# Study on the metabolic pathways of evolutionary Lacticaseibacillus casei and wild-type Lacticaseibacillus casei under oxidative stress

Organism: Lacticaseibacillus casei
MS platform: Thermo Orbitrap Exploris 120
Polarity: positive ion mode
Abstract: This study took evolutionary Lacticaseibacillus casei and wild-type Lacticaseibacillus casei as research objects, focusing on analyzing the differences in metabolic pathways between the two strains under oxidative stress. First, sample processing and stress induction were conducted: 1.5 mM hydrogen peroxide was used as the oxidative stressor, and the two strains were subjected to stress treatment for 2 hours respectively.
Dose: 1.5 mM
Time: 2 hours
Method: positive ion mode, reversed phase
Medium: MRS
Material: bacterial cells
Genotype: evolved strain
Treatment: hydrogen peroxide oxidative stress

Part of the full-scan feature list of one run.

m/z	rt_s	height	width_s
496.3036	220	5.6e6	3
877.4642	220	4.4e6	3
902.4625	220	3.6e6	2
974.5741	220	3.2e6	2
335.2225	220	2.2e6	3
329.1870	220	6.9e6	2
70.5986	220	6.1e6	2
72.6019	220	5.4e6	2
451.7344	220	4.0e6	2
618.2598	220	3.7e6	3
601.3138	220	3.6e6	2
453.3436	220	3.5e6	2
337.7002	220	3.4e6	2
344.6515	220	2.4e6	2
313.1547	220	2.3e6	2
346.1558	220	2.3e6	1
562.3795	221	1.0e7	2
487.7905	221	7.8e6	3
673.3413	221	4.1e6	2
81.9374	221	2.1e6	1
371.1975	221	7.3e6	2
382.7354	221	6.8e6	2
391.2488	221	5.8e6	2
539.3030	221	4.6e6	2
433.2444	221	3.9e6	4
79.9343	221	2.8e6	1
386.6622	221	2.3e6	2
741.3883	221	1.3e7	2
81.8262	221	7.9e6	2
81.9377	221	2.8e6	1
535.3039	221	2.2e6	3
601.3430	222	1.4e7	2
518.3184	222	1.2e7	3
460.7339	222	4.7e6	3
439.2914	222	4.6e6	4
387.1656	222	2.8e6	3
623.3247	222	2.5e6	2
646.4012	222	2.4e6	2
520.7948	222	2.2e6	3
704.4204	222	2.1e6	1
509.8037	222	1.4e7	3
174.1124	222	7.9e6	2
689.4347	222	4.3e6	2
715.3874	222	2.5e6	3
505.3021	222	1.5e7	2
77.3822	222	1.1e7	2
342.2025	222	3.7e6	3
86.7178	222	3.5e6	2
77.4938	222	3.5e6	2
75.4903	222	2.6e6	1
701.3931	222	1.5e7	2
376.2230	222	1.3e7	4
362.7379	222	1.1e7	2
359.7134	222	9.6e6	2
351.2000	222	8.6e6	2
442.2589	222	4.0e6	3
385.2669	222	3.7e6	2
368.1690	222	2.5e6	2
367.1682	222	2.3e6	2
366.6648	222	2.1e6	2
751.3659	223	1.5e7	3
413.2619	223	1.4e7	2
401.7238	223	1.2e7	2
404.7486	223	9.2e6	2
393.2108	223	9.1e6	2
376.1868	223	8.4e6	2
631.8190	223	4.8e6	2
489.7845	223	3.7e6	3
542.8077	223	2.7e6	3
371.2508	223	2.5e6	2
534.2941	223	2.5e6	3
318.1815	223	2.4e6	2
808.4909	223	1.0e7	2
606.4060	223	9.9e6	2
785.4140	223	9.3e6	2
378.2379	223	5.8e6	3
316.1292	223	5.6e6	2
583.3291	223	5.2e6	2
86.7180	223	4.7e6	1
358.2699	223	4.2e6	2
383.2465	223	3.9e6	2
374.1709	223	3.4e6	2
441.3073	223	3.4e6	5
690.4312	223	2.9e6	3
409.1787	223	2.8e6	2
410.1795	223	2.6e6	2
551.2632	223	2.2e6	2
550.2632	223	2.1e6	1
645.3693	223	1.2e7	3
667.3513	223	2.5e6	2
472.7852	223	2.1e6	3
175.0866	223	2.0e6	2
687.3328	224	1.5e7	2
82.2739	224	5.0e6	1
323.1883	224	2.7e6	2
395.7429	224	2.3e6	2
768.4963	224	1.5e7	2
100.0756	224	1.4e7	4
745.4195	224	1.0e7	2
381.7265	224	1.0e7	2
464.2726	224	5.4e6	3
564.8209	224	4.3e6	3
460.3114	224	2.6e6	3
573.2766	224	2.5e6	2
84.2679	224	2.5e6	2
82.3856	224	2.3e6	2
389.1816	224	2.3e6	1
388.6779	224	2.1e6	1
384.7512	224	1.2e7	2
426.7619	224	9.1e6	2
373.2133	224	8.1e6	2
415.2236	224	7.0e6	2
852.5177	224	6.3e6	2
829.4407	224	5.7e6	2
407.2801	224	3.9e6	1
579.3303	224	3.6e6	3
556.3073	224	3.4e6	2
314.1786	224	3.3e6	3
568.2986	224	3.0e6	2
91.6099	224	2.5e6	2
437.7525	224	2.0e6	1
407.7313	224	1.1e7	2
423.7373	224	9.6e6	2
204.1229	224	4.0e6	2
814.4561	224	3.4e6	2
594.3126	224	2.4e6	3
571.7726	224	2.3e6	2
627.3514	225	1.2e7	3
486.2853	225	9.6e6	3
650.4325	225	6.3e6	2
594.2852	225	3.0e6	2
711.3778	225	2.5e6	2
586.8341	225	7.1e6	3
245.1858	225	5.2e6	4
578.3214	225	4.7e6	3
692.3506	225	4.3e6	3
494.7983	225	4.3e6	3
586.3072	225	2.1e6	3
734.4532	225	2.1e6	1
345.2013	225	1.0e7	2
689.3957	225	8.3e6	3
318.6732	225	4.4e6	2
353.7146	225	3.8e6	2
429.2933	225	2.8e6	2
593.7855	225	2.5e6	2
595.2894	225	2.4e6	3
457.2888	225	1.3e7	2
851.4844	225	1.1e7	2
406.7643	225	1.0e7	2
812.5225	225	1.0e7	2
448.7753	225	8.4e6	1
789.4455	225	6.4e6	2
395.2264	225	6.3e6	2
496.2767	225	4.2e6	2
896.5452	225	3.7e6	2
617.3035	225	3.7e6	3
87.1660	225	3.0e6	2
453.2045	225	2.5e6	2
508.2984	226	1.5e7	3
608.8472	226	9.3e6	3
403.7396	226	9.2e6	2
445.7501	226	9.0e6	2
194.0811	226	8.4e6	2
437.2370	226	5.5e6	3
873.4666	226	4.6e6	2
562.2868	226	2.5e6	2
608.3175	226	2.1e6	2
516.8118	226	6.0e6	3
525.3251	226	4.4e6	3
615.7986	226	3.2e6	3
504.3380	226	2.6e6	3
166.0862	226	2.1e6	2
640.3170	226	2.1e6	2
265.0971	226	2.1e6	2
649.4015	226	1.3e7	2
750.4485	226	1.3e7	3
600.3335	226	5.7e6	2
333.7172	226	3.8e6	2
209.1284	226	2.6e6	3
513.2871	227	1.5e7	3
437.2908	227	1.3e7	2
325.2039	227	1.1e7	2
630.8605	227	9.9e6	3
428.7775	227	7.1e6	2
811.4899	227	7.0e6	2
733.4219	227	6.3e6	2
425.7527	227	6.2e6	2
375.7277	227	6.2e6	2
856.5486	227	5.0e6	2
694.4590	227	4.9e6	2
470.7892	227	4.7e6	1
638.3150	227	4.7e6	2
833.4723	227	4.1e6	2
70.3744	227	4.1e6	1
417.2392	227	4.0e6	2
639.3166	227	3.5e6	2
671.3827	227	3.1e6	2
940.5689	227	2.1e6	1
479.3022	227	1.1e7	1
530.8129	227	1.1e7	3
538.8247	227	9.5e6	2
467.7633	227	7.1e6	2
547.3366	227	6.9e6	5
473.2759	227	4.8e6	3
895.5110	227	4.8e6	2
622.3503	227	4.6e6	2
653.3395	227	2.6e6	3
637.8123	227	2.4e6	2
755.4038	227	2.3e6	1
645.8706	227	2.2e6	3
917.4917	227	2.1e6	2
70.4303	227	5.4e6	1
660.3277	227	4.7e6	2
459.2504	227	4.3e6	2
661.3291	227	3.3e6	3
898.0143	227	2.5e6	1
652.8738	227	1.2e7	3
70.3746	227	8.8e6	2
71.3205	227	3.4e6	1
659.8259	227	3.1e6	3
72.2665	227	2.9e6	3
548.3645	227	2.4e6	3
71.3763	227	2.2e6	3
70.4861	227	2.1e6	3
560.8379	228	1.1e7	3
459.3047	228	8.3e6	2
501.3154	228	7.6e6	1
489.7765	228	5.1e6	2
644.8598	228	4.2e6	3
450.7914	228	4.0e6	2
364.2435	228	3.9e6	3
492.8024	228	3.5e6	1
430.2435	228	3.0e6	2
855.5155	228	2.9e6	2
73.7663	228	2.7e6	1
311.1390	228	2.7e6	2
872.5427	228	1.4e7	2
355.7302	228	9.9e6	2
794.4746	228	9.1e6	2
397.7409	228	8.6e6	2
569.3513	228	8.2e6	3
693.4288	228	6.9e6	2
439.2530	228	4.1e6	3
447.7663	228	4.0e6	3
481.2628	228	2.8e6	2
665.9030	228	2.5e6	3
956.5642	228	7.6e6	2
72.8762	228	6.2e6	1
74.7124	228	4.1e6	3
73.7665	228	4.0e6	2
683.3428	228	4.0e6	2
777.4480	228	3.4e6	3
73.8222	228	3.0e6	2
738.4854	228	3.0e6	2
74.7681	228	2.6e6	2
72.9320	228	2.6e6	3
939.5364	228	2.3e6	2
591.3643	229	1.4e7	3
674.8870	229	1.3e7	3
72.8206	229	9.5e6	2
644.3587	229	7.3e6	4
666.3732	229	7.3e6	2
696.4367	229	5.2e6	4
682.3416	229	4.9e6	3
481.3181	229	6.9e6	2
916.5684	229	6.4e6	3
688.3859	229	5.7e6	2
523.3289	229	3.7e6	1
461.2653	229	3.4e6	1
681.8384	229	3.2e6	2
472.8049	229	2.6e6	1
674.3561	229	2.2e6	1
411.2404	229	1.4e7	2
75.2665	229	9.2e6	2
208.0967	229	6.3e6	2
75.3222	229	5.5e6	3
77.7121	229	4.9e6	2
705.3562	229	4.5e6	2
213.1597	229	4.1e6	2
643.8483	229	4.0e6	3
76.2123	229	3.8e6	2
511.7893	229	3.3e6	3
76.2682	229	3.0e6	3
77.2141	229	2.8e6	2
592.3911	229	2.7e6	3
469.7789	229	2.6e6	2
75.3780	229	2.5e6	2
763.8992	229	2.5e6	3
754.4799	229	1.4e7	2
696.9004	229	1.3e7	2
377.7435	229	1.1e7	2
386.2567	229	8.3e6	2
451.9328	229	7.7e6	3
614.3032	229	6.8e6	2
838.5007	229	5.5e6	2
120.0444	229	4.3e6	2
77.1583	229	3.5e6	3
737.4552	229	3.5e6	2
703.8517	229	2.9e6	3
457.6081	229	2.7e6	3
725.8658	229	2.1e6	3
648.7167	229	2.1e6	2
419.7540	230	7.9e6	2
77.7124	230	7.6e6	2
138.0549	230	6.8e6	2
77.7682	230	5.4e6	3
79.6043	230	4.2e6	3
472.6178	230	3.9e6	3
727.3688	230	3.7e6	3
78.6583	230	3.5e6	3
80.1582	230	3.3e6	1
79.6600	230	2.9e6	2
678.0664	230	2.6e6	2
78.7141	230	2.5e6	3
526.2712	230	2.3e6	3
489.3144	230	1.5e7	2
718.9132	230	1.2e7	3
710.3986	230	6.2e6	2
503.3303	230	3.9e6	1
607.3375	230	3.6e6	3
741.9291	230	3.6e6	3
629.3550	230	3.1e6	3
678.7367	230	2.6e6	2
615.8550	230	2.3e6	3
732.4113	230	4.5e6	2
693.0774	230	3.5e6	3
637.8689	230	2.9e6	4
483.6345	230	2.6e6	3
491.7920	230	2.3e6	1
740.9266	230	1.0e7	3
441.7670	230	6.7e6	2
492.6343	230	5.6e6	3
487.6275	230	4.5e6	3
80.2141	230	3.8e6	3
882.5280	230	3.5e6	2
391.2435	231	1.3e7	2
536.3113	231	1.2e7	2
486.9590	231	1.1e7	3
433.2536	231	1.1e7	2
399.7567	231	9.3e6	2
798.5058	231	7.8e6	2
408.2697	231	6.3e6	3
80.1583	231	5.4e6	2
238.1073	231	4.7e6	2
498.3100	231	3.8e6	4
82.0502	231	3.1e6	3
477.9589	231	2.9e6	3
545.8293	231	2.8e6	2
81.1043	231	2.6e6	2
540.3751	231	2.6e6	3
749.3821	231	2.5e6	2
82.1059	231	2.1e6	2
494.3018	231	1.5e7	2
502.8142	231	1.2e7	2
511.3274	231	1.1e7	2
762.9394	231	1.0e7	2
553.3387	231	9.6e6	2
544.8247	231	9.1e6	2
507.3099	231	7.4e6	3
82.6042	231	4.5e6	2
692.7435	231	3.8e6	2
659.8817	231	3.7e6	3
631.8194	231	3.4e6	2
82.6600	231	3.1e6	2
84.4961	231	2.7e6	3
636.4191	231	2.4e6	2
71.1533	231	2.4e6	2
422.2856	231	2.3e6	2
748.3799	231	2.1e6	1
512.9854	231	5.7e6	3
736.7686	231	3.3e6	2
84.5519	231	2.3e6	2
651.3684	231	2.1e6	2
83.5502	231	2.1e6	2
455.2668	232	8.2e6	2
784.9523	232	7.8e6	3
463.7802	232	6.2e6	3
566.8380	232	4.2e6	2
842.5316	232	3.6e6	2
754.4261	232	3.5e6	3
85.0502	232	2.9e6	3
776.4364	232	2.7e6	2
691.3990	232	2.5e6	3
722.7630	232	2.5e6	2
517.9616	232	2.3e6	1
86.9420	232	2.2e6	3
413.2567	232	8.4e6	3
559.3319	232	7.1e6	3
558.3258	232	6.7e6	2
421.7700	232	6.2e6	2
430.2828	232	5.3e6	3
542.3364	232	1.2e7	3
533.3405	232	8.6e6	2
521.9852	232	8.3e6	3
524.8275	232	7.1e6	2
581.3445	232	5.3e6	3
516.8157	232	5.2e6	3
513.3197	232	3.4e6	4
543.9885	232	3.4e6	3
529.3131	232	2.8e6	2
